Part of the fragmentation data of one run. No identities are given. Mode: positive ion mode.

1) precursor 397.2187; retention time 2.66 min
120.081  100,
136.076  89,
129.103  49,
187.106  35,
249.122  32,
249.158  29,
231.097  29,
169.098  21,
156.075  21,
213.083  21,
110.072  20,
166.084  19,
86.095  19,
185.094  17,
101.073  16,
140.069  15,
185.164  15,
147.113  15,
182.083  14,
186.088  14,
102.053  13,
283.127  13,
203.103  12,
277.116  12,
226.119  12,
184.106  11,
84.045  11,
215.099  11,
159.113  10,
265.113  10,
137.078  10,
130.090  10,
159.080  10,
213.126  10,
167.087  10,
175.119  9

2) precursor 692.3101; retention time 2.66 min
201.121  100,
173.127  74,
304.130  48,
403.153  37,
345.139  35,
201.084  34,
249.109  32,
148.062  29,
274.103  29,
444.207  27,
306.129  25,
421.160  25,
227.100  23,
492.187  23,
474.189  22,
330.131  21,
401.163  20,
690.371  20,
426.201  19,
216.090  18,
213.086  18,
159.077  18,
129.103  17,
244.095  17,
331.125  17,
228.103  16,
258.110  16,
387.151  16,
689.361  16,
327.124  16,
674.300  16,
347.176  16,
231.096  15,
187.071  15,
203.100  15,
175.119  15

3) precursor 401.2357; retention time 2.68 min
217.118  100,
129.099  94,
187.106  52,
86.096  48,
143.116  40,
183.115  39,
110.070  38,
116.069  37,
84.081  35,
196.059  35,
186.122  34,
231.102  28,
201.123  27,
185.094  24,
84.044  22,
195.088  20,
173.130  20,
199.110  19,
169.095  19,
130.089  18,
152.072  18,
157.137  17,
227.101  17,
226.122  17,
136.073  16,
147.111  16,
157.093  15,
138.090  15,
112.088  14,
307.141  14,
250.115  14,
200.143  14,
171.117  14,
173.088  14,
228.133  13,
217.085  13

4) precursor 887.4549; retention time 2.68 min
887.462  100,
265.147  30,
443.185  22,
458.199  21,
318.149  17,
571.241  14,
314.149  13,
259.110  12,
317.218  12,
295.128  11,
401.161  11,
232.085  10,
461.210  10,
316.170  10,
402.171  10,
460.231  10,
885.464  10,
387.152  9,
572.248  9,
263.142  9,
622.044  9,
684.321  9,
244.135  9,
348.074  8,
415.192  8,
515.224  8,
658.279  8,
870.445  8,
186.094  8,
417.245  8,
516.326  8,
384.180  7,
471.298  7,
446.257  7,
313.191  7,
319.140  7

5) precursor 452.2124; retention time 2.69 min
136.075  100,
156.077  35,
129.101  32,
215.139  26,
187.105  26,
175.118  26,
258.147  25,
201.087  25,
110.073  24,
141.106  23,
253.130  20,
201.125  19,
173.123  18,
84.045  18,
173.076  17,
235.109  15,
244.127  15,
166.097  15,
84.079  14,
217.079  14,
199.178  14,
147.112  14,
249.127  14,
159.117  14,
213.159  14,
175.070  13,
251.116  13,
249.155  13,
211.141  13,
226.154  13,
102.055  13,
157.061  13,
226.111  13,
120.077  12,
187.144  12,
86.096  12

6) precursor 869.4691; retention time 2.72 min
869.474  100,
325.186  11,
568.348  11,
358.207  9,
626.307  7,
302.131  5,
639.381  5,
244.163  4,
396.221  4,
341.182  4,
581.287  3,
326.187  3,
245.184  3,
627.316  2,
228.166  2,
551.310  2,
569.336  2,
231.094  2,
86.096  2,
640.397  2,
608.294  2,
865.427  2,
183.144  2,
292.132  2,
136.062  2,
147.079  2,
303.134  2,
609.298  2,
399.189  2,
313.183  2,
326.141  2,
359.213  2,
297.196  2,
512.257  1,
398.221  1,
226.158  1

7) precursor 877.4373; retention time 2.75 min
877.438  100,
663.312  27,
352.202  17,
493.206  13,
635.313  13,
707.334  11,
161.101  10,
874.458  8,
258.148  8,
284.158  8,
875.422  8,
488.204  8,
664.295  7,
874.347  7,
526.242  7,
859.396  7,
559.244  7,
481.215  7,
345.134  7,
244.132  7,
372.187  7,
385.175  7,
508.238  7,
416.222  7,
474.266  7,
390.191  6,
229.122  6,
217.129  6,
494.200  6,
215.136  6,
636.295  6,
246.086  6,
475.187  6,
284.123  6,
583.274  6,
415.224  6

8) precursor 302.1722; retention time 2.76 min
116.070  100,
175.117  95,
84.083  66,
86.094  63,
129.101  58,
110.070  54,
157.133  53,
120.081  43,
141.102  30,
84.044  27,
197.125  21,
215.136  21,
136.075  21,
129.066  20,
147.110  19,
196.141  19,
158.094  17,
139.084  17,
258.149  17,
130.050  16,
173.130  16,
185.163  16,
156.074  16,
225.098  15,
155.119  15,
183.148  15,
157.097  14,
195.109  14,
159.112  14,
95.061  14,
198.122  14,
228.178  14,
244.144  14,
142.067  14,
171.077  14,
167.092  13

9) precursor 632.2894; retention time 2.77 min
187.106  100,
201.119  91,
229.115  78,
632.290  59,
288.080  57,
215.100  57,
232.127  56,
215.138  54,
401.166  51,
258.108  49,
129.100  48,
173.054  43,
244.127  43,
213.087  41,
241.083  40,
183.111  39,
244.092  34,
474.188  33,
240.134  33,
147.078  33,
403.108  33,
183.144  31,
369.141  30,
243.136  30,
212.104  29,
230.113  29,
101.074  29,
286.133  28,
287.097  28,
217.117  27,
243.109  27,
185.126  27,
498.178  26,
203.105  25,
187.071  24,
287.146  24

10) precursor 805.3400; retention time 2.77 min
805.336  100,
433.171  56,
129.101  43,
244.127  32,
803.364  26,
226.118  26,
373.174  22,
258.105  14,
355.153  13,
337.152  13,
803.438  12,
585.240  11,
471.214  10,
444.216  10,
229.119  9,
227.104  9,
470.224  9,
344.119  9,
415.169  9,
429.208  9,
561.280  8,
213.088  8,
546.294  8,
209.086  7,
304.147  7,
328.164  7,
454.227  7,
457.252  7,
372.181  7,
801.433  7,
539.241  7,
716.303  7,
228.134  7,
356.165  7,
444.169  6,
197.131  6

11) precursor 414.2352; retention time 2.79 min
284.125  100,
213.085  59,
204.134  46,
229.155  43,
143.082  41,
115.086  29,
129.103  28,
187.106  24,
355.200  21,
169.132  21,
187.072  21,
303.201  20,
197.128  19,
245.114  19,
383.192  18,
143.116  17,
185.092  17,
374.239  15,
147.111  14,
201.122  14,
159.077  13,
285.127  13,
229.120  12,
110.071  12,
171.114  11,
215.141  11,
186.125  11,
86.098  10,
242.150  10,
141.102  10,
189.122  10,
228.133  9,
173.125  9,
157.099  9,
183.117  9,
155.081  9

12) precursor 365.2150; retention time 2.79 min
136.076  100,
120.080  99,
173.093  79,
227.110  63,
166.085  53,
102.056  51,
156.076  36,
86.096  34,
204.134  33,
201.088  31,
129.100  30,
155.082  28,
228.132  22,
277.118  21,
187.087  20,
130.085  19,
231.117  19,
201.123  18,
183.149  18,
110.071  17,
183.113  17,
281.125  17,
147.114  17,
175.118  16,
356.157  15,
219.153  15,
186.129  15,
215.138  15,
124.088  14,
217.110  14,
170.064  14,
323.145  13,
200.137  13,
116.075  12,
147.048  12,
211.104  12

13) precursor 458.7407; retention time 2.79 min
187.107  100,
229.154  94,
229.092  44,
243.133  36,
203.102  35,
215.139  35,
226.115  28,
245.113  27,
147.076  24,
129.101  23,
219.133  22,
229.119  21,
244.127  20,
201.121  19,
231.098  18,
185.164  17,
143.116  17,
342.176  16,
171.111  16,
230.117  14,
230.159  14,
86.098  13,
213.157  13,
227.102  13,
155.080  12,
197.129  12,
199.106  11,
212.066  11,
217.117  11,
244.167  11,
183.114  11,
242.148  11,
213.087  11,
246.148  11,
212.103  10,
187.144  9

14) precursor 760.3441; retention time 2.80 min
760.345  100,
249.107  21,
758.408  18,
326.169  15,
757.413  12,
213.088  11,
454.234  10,
377.199  10,
478.249  7,
608.372  6,
214.094  6,
86.099  5,
456.237  5,
757.339  4,
607.302  4,
415.215  4,
686.820  4,
751.331  4,
654.297  4,
129.098  4,
465.282  4,
687.317  3,
669.315  3,
742.347  3,
327.174  3,
201.087  3,
752.346  3,
636.784  3,
318.200  3,
687.817  3,
488.276  3,
473.230  3,
479.250  3,
430.273  3,
185.095  3,
215.138  3

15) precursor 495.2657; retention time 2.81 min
187.144  100,
215.138  65,
318.176  31,
197.128  29,
86.097  28,
129.101  28,
433.204  24,
142.122  23,
143.118  20,
216.137  18,
230.113  14,
147.114  12,
169.134  12,
188.145  10,
310.209  10,
187.110  10,
244.091  9,
152.105  9,
171.114  9,
231.101  8,
217.134  7,
261.152  7,
244.129  7,
249.107  7,
345.144  7,
226.115  7,
293.109  7,
402.159  7,
185.091  7,
155.083  6,
156.078  6,
495.264  6,
359.156  5,
213.084  5,
186.125  5,
434.203  5

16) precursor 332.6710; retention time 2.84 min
188.071  100,
129.101  72,
84.082  66,
173.130  59,
86.096  52,
133.033  46,
157.132  46,
150.058  45,
156.077  42,
201.121  38,
130.063  35,
315.144  33,
141.065  31,
186.124  31,
120.079  30,
110.073  26,
153.067  25,
270.127  25,
205.099  21,
256.103  19,
159.083  18,
104.054  18,
189.075  17,
287.170  16,
132.076  16,
141.102  15,
113.071  15,
183.149  15,
187.092  15,
136.077  14,
214.123  14,
199.111  14,
197.120  14,
227.103  14,
316.117  13,
185.098  13

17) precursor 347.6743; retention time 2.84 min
173.129  100,
120.082  78,
129.102  64,
244.164  52,
147.111  51,
235.107  51,
130.085  43,
141.066  43,
110.073  43,
136.075  40,
102.054  37,
215.141  31,
159.077  27,
263.102  23,
131.083  22,
183.111  21,
84.043  20,
219.151  19,
84.079  19,
156.078  18,
201.119  18,
86.094  17,
246.176  16,
155.082  16,
175.116  16,
185.088  15,
124.039  14,
236.109  14,
155.115  14,
187.068  13,
104.054  13,
169.095  12,
181.097  12,
169.132  11,
141.099  11,
185.055  11

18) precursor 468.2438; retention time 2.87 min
244.129  100,
129.101  46,
147.113  29,
155.080  25,
189.085  25,
393.215  25,
355.159  23,
197.125  22,
127.085  22,
147.077  21,
260.197  20,
203.103  19,
101.070  17,
136.075  17,
227.100  17,
229.156  16,
215.138  16,
173.128  16,
110.070  16,
201.088  14,
189.121  13,
157.096  13,
156.076  13,
173.092  13,
183.148  13,
243.106  12,
102.055  12,
143.117  12,
182.082  12,
240.097  11,
187.106  11,
217.081  11,
286.144  11,
86.096  11,
84.045  11,
84.080  11

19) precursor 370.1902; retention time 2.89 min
110.071  100,
253.092  33,
86.098  31,
181.106  24,
215.139  24,
129.104  23,
266.123  22,
212.104  21,
156.076  20,
147.111  17,
173.127  16,
136.075  15,
209.101  14,
130.085  14,
238.129  13,
248.116  13,
368.117  12,
171.114  11,
267.110  10,
183.149  10,
120.082  9,
111.072  9,
255.142  9,
244.165  9,
228.135  8,
84.079  8,
197.128  8,
283.169  8,
158.094  7,
147.074  7,
367.137  7,
129.065  7,
201.129  7,
167.081  7,
102.054  7,
186.128  6

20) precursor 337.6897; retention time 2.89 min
129.102  100,
143.119  43,
84.081  36,
136.076  28,
175.118  27,
120.080  25,
110.070  24,
102.056  23,
173.127  21,
227.102  21,
130.051  21,
190.031  19,
189.030  19,
86.096  18,
115.086  17,
132.102  16,
217.082  16,
272.122  15,
174.082  15,
209.093  15,
226.155  15,
173.092  14,
156.078  13,
234.138  13,
130.089  13,
226.119  13,
147.111  13,
195.110  12,
243.131  12,
185.102  12,
215.141  12,
240.126  12,
244.131  11,
197.124  11,
84.046  11,
201.122  11

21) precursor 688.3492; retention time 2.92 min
358.124  100,
688.353  74,
229.081  68,
230.114  54,
187.108  49,
245.076  48,
243.135  44,
218.149  36,
244.128  26,
129.103  26,
173.130  24,
471.210  22,
201.122  20,
197.126  19,
244.094  18,
359.131  17,
357.183  17,
185.130  16,
216.096  16,
229.120  16,
200.138  15,
374.156  15,
330.137  15,
312.170  14,
215.138  14,
313.162  14,
301.149  14,
428.216  14,
101.070  14,
136.076  14,
114.053  14,
227.106  13,
187.070  13,
314.128  13,
157.129  13,
102.057  13

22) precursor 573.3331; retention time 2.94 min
573.335  100,
215.138  62,
201.122  61,
185.092  49,
229.153  39,
229.116  35,
175.116  33,
217.080  32,
120.082  30,
259.140  29,
147.076  26,
86.096  23,
155.080  21,
156.075  21,
157.098  20,
129.100  19,
199.176  19,
101.070  18,
213.159  18,
187.144  17,
186.125  17,
213.096  16,
298.176  16,
270.180  16,
187.108  16,
158.094  15,
185.130  15,
102.053  15,
157.133  14,
176.111  14,
230.155  14,
173.129  13,
217.113  13,
186.093  13,
330.158  13,
311.166  13

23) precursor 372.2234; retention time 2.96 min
175.118  100,
229.129  77,
359.241  73,
129.101  64,
215.138  61,
156.076  60,
115.086  55,
201.086  55,
143.081  47,
246.154  46,
243.130  41,
213.094  39,
186.124  38,
110.071  38,
197.127  36,
158.090  34,
219.077  33,
116.070  32,
120.082  31,
342.210  26,
102.056  25,
86.095  23,
185.126  23,
199.177  22,
272.124  22,
173.128  21,
204.134  20,
173.092  20,
157.098  19,
143.118  17,
141.099  17,
157.134  16,
136.073  16,
189.085  15,
230.128  15,
114.062  15

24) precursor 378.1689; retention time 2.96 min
156.075  100,
110.071  72,
129.103  31,
120.080  28,
169.133  24,
183.113  18,
141.104  17,
155.118  16,
259.084  15,
213.081  14,
201.125  13,
136.079  13,
86.095  12,
241.073  12,
84.080  11,
200.071  10,
244.167  10,
102.054  10,
104.055  9,
195.076  9,
130.081  9,
374.111  9,
157.078  9,
249.084  8,
211.135  8,
204.132  8,
113.107  8,
166.088  8,
185.095  7,
133.029  7,
229.119  7,
197.105  7,
147.109  7,
133.096  7,
244.125  7,
143.079  6

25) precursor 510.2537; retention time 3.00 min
260.087  100,
203.064  73,
157.059  44,
327.164  42,
215.136  38,
345.182  30,
86.096  24,
373.169  24,
175.071  22,
447.222  21,
276.153  21,
390.203  19,
199.109  18,
201.119  18,
355.159  16,
187.144  16,
279.129  16,
261.091  15,
143.114  15,
120.081  14,
508.244  14,
129.103  14,
501.246  14,
171.111  13,
328.160  13,
228.131  12,
258.143  12,
299.177  12,
136.074  12,
217.085  11,
147.077  11,
187.107  11,
240.132  10,
398.234  10,
213.120  10,
229.116  10

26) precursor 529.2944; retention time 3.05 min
242.147  100,
229.154  84,
187.105  49,
131.118  48,
225.123  44,
230.077  41,
169.098  35,
342.125  34,
147.113  31,
197.129  30,
215.138  29,
201.122  23,
129.102  23,
230.149  22,
329.179  21,
86.095  21,
229.120  20,
186.087  20,
141.100  19,
173.126  19,
208.095  18,
214.117  17,
231.098  17,
211.144  17,
214.157  16,
243.133  16,
216.094  15,
188.105  14,
230.110  14,
228.133  14,
183.149  14,
318.146  14,
429.158  14,
389.236  14,
185.087  13,
217.083  13

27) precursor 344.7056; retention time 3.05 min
244.165  100,
187.142  89,
147.110  60,
129.103  58,
143.117  58,
86.096  46,
201.122  39,
155.081  28,
130.085  26,
215.139  25,
173.128  22,
245.164  20,
226.153  20,
187.105  17,
110.071  16,
136.074  14,
171.112  14,
120.080  14,
128.107  13,
175.115  12,
188.143  11,
229.120  11,
104.051  11,
156.074  10,
84.080  10,
127.084  10,
116.071  10,
199.108  9,
169.133  9,
130.067  9,
227.099  9,
157.094  8,
112.086  7,
142.125  7,
260.185  7,
227.134  7

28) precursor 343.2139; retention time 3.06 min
187.142  100,
244.165  90,
147.113  52,
143.115  49,
86.096  42,
129.103  35,
155.079  27,
201.122  27,
130.086  24,
215.137  23,
226.156  17,
199.104  16,
197.128  15,
120.080  14,
188.145  14,
227.111  13,
110.073  13,
199.177  13,
84.083  13,
169.132  12,
245.169  12,
175.116  12,
171.109  11,
156.075  11,
116.070  11,
101.071  10,
104.053  10,
186.122  9,
136.076  9,
211.113  8,
173.128  8,
255.144  8,
211.143  8,
130.106  8,
128.104  8,
157.103  8

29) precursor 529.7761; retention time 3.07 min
229.153  100,
242.149  69,
187.106  52,
272.160  40,
201.122  32,
215.139  27,
329.179  26,
171.113  25,
86.096  25,
244.128  24,
185.163  23,
229.117  22,
131.115  21,
302.137  21,
228.132  19,
225.121  17,
197.128  17,
129.101  17,
260.155  17,
326.205  16,
186.083  16,
213.160  15,
245.112  14,
286.144  14,
214.157  14,
185.124  14,
230.113  14,
455.211  13,
299.169  12,
243.141  12,
216.095  12,
344.184  11,
200.138  11,
300.154  11,
227.105  11,
173.127  11

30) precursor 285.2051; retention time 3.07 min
244.165  100,
130.084  75,
147.111  68,
129.102  40,
110.070  33,
86.095  26,
185.162  25,
226.158  19,
245.167  19,
120.080  16,
227.142  15,
84.080  14,
175.115  13,
199.179  13,
156.070  12,
84.045  10,
158.093  10,
155.083  10,
244.129  9,
136.073  9,
253.122  9,
211.152  8,
267.108  8,
131.088  8,
176.083  8,
232.137  8,
201.119  7,
157.133  7,
209.126  7,
183.148  6,
217.077  6,
163.084  6,
213.094  6,
161.053  6,
221.094  6,
225.154  6

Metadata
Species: Mus musculus
Instrument: maXis
Preparation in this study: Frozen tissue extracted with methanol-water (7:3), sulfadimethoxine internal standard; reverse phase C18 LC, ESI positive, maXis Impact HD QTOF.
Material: duodenum
Method: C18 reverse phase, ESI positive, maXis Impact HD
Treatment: gavage of Tyrosocholic acid
Extract: methanol-water (7:3)
Background: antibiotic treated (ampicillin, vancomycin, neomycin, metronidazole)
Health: healthy
Data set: Antibiotic Mice All Tissue
Tags: Antibiotics, Bile Acids, Mice tissue
